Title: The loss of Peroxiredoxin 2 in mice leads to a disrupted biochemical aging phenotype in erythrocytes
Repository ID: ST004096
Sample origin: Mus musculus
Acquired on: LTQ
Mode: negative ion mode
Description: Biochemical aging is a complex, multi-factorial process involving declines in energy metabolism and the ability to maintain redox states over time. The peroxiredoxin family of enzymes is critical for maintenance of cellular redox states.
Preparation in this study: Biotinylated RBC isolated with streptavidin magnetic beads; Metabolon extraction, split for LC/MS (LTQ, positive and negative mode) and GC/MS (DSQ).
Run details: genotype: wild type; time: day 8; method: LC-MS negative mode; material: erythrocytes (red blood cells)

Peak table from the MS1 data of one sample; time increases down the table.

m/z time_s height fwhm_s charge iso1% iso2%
652.2 316 2.6e3 4 - - -
156.3 316 2.1e3 4 - - -
218.2 316 1.9e3 6 - - -
740.0 316 1.6e3 3 - - -
607.2 316 1.5e3 4 - - -
326.6 316 1.1e4 3 - - -
464.4 316 6.5e3 6 - - -
375.2 316 5.7e3 5 - - -
362.4 316 4.6e3 3 - - -
114.2 316 4.0e3 10 - - -
437.2 316 3.8e3 4 - - -
294.2 316 3.2e3 9 - - -
636.4 316 2.1e3 3 - - -
599.6 316 1.6e3 3 - - -
730.4 317 7.2e3 2 - - -
433.2 317 6.0e3 6 - - -
197.2 317 5.6e3 11 - - -
819.4 317 3.0e3 4 - - -
468.3 317 2.4e3 5 - - -
736.4 317 1.2e3 4 - - -
286.3 317 1.1e4 1 - - -
109.1 317 1.1e4 17 - - -
307.1 317 1.0e4 3 - - -
476.5 317 8.9e3 3 - - -
526.4 317 8.4e3 2 1 27 -
390.4 317 5.3e3 4 - - -
432.4 317 5.1e3 6 - - -
883.2 317 2.5e3 4 - - -
177.2 317 1.2e4 3 - - -
844.1 317 1.1e4 4 - - -
929.7 317 1.0e4 3 - - -
276.0 317 9.8e3 3 - - -
337.4 317 9.0e3 3 - - -
411.4 317 8.9e3 5 - - -
610.7 317 8.9e3 3 - - -
605.5 317 8.6e3 1 - - -
622.2 317 8.1e3 3 - - -
102.2 317 8.0e3 3 - - -
612.9 317 7.6e3 3 - - -
770.8 317 7.2e3 3 - - -
691.1 317 7.0e3 3 - - -
308.2 317 7.0e3 3 - - -
779.4 317 6.7e3 3 - - -
170.2 317 6.5e3 3 - - -
208.4 317 6.4e3 2 - - -
422.9 317 5.7e3 6 - - -
546.3 317 5.0e3 3 - - -
753.5 317 4.9e3 3 - - -
436.1 317 4.7e3 5 - - -
272.3 317 4.6e3 4 - - -
252.2 317 4.4e3 6 - - -
139.2 317 4.4e3 8 - - -
194.2 317 4.3e3 4 - - -
482.5 317 2.1e3 8 - - -
282.4 318 1.3e4 4 - - -
929.0 318 1.3e4 4 - - -
640.4 318 1.1e4 3 - - -
835.1 318 1.1e4 3 - - -
402.2 318 9.5e3 3 - - -
377.2 318 9.3e3 2 - - -
861.3 318 9.3e3 3 - - -
107.9 318 9.3e3 3 - - -
340.5 318 8.9e3 4 - - -
818.3 318 6.4e3 3 - - -
480.2 318 6.3e3 4 - - -
791.2 318 6.3e3 3 - - -
627.3 318 6.1e3 3 - - -
549.9 318 5.5e3 2 - - -
835.8 318 5.0e3 4 - - -
545.1 318 4.8e3 6 - - -
178.2 318 4.6e3 13 - - -
154.3 318 4.4e3 6 - - -
688.6 318 4.0e3 5 - - -
782.6 318 3.9e3 3 - - -
593.5 318 3.2e3 2 - - -
576.5 318 2.8e3 4 - - -
848.2 318 1.2e4 3 - - -
610.2 318 1.0e4 3 - - -
528.4 318 8.9e3 4 - - -
836.6 318 7.3e3 3 - - -
138.2 318 6.7e3 5 - - -
885.2 318 5.8e3 3 - - -
868.2 318 5.5e3 4 - - -
242.3 319 1.1e4 3 - - -
492.4 319 7.2e3 4 - - -
193.2 319 6.6e3 4 - - -
525.1 319 5.8e3 3 - - -
515.1 319 5.7e3 2 - - -
334.5 319 5.5e3 6 - - -
520.2 319 5.2e3 3 - - -
132.2 319 4.3e3 16 - - -
388.2 319 8.2e3 4 - - -
494.1 319 7.4e3 7 - - -
490.4 319 6.8e3 4 - - -
647.9 319 3.4e3 4 - - -
475.4 319 1.2e4 2 - - -
144.4 319 9.4e3 2 - - -
374.8 319 9.2e3 3 - - -
285.3 319 8.6e3 7 - - -
355.3 319 8.0e3 4 - - -
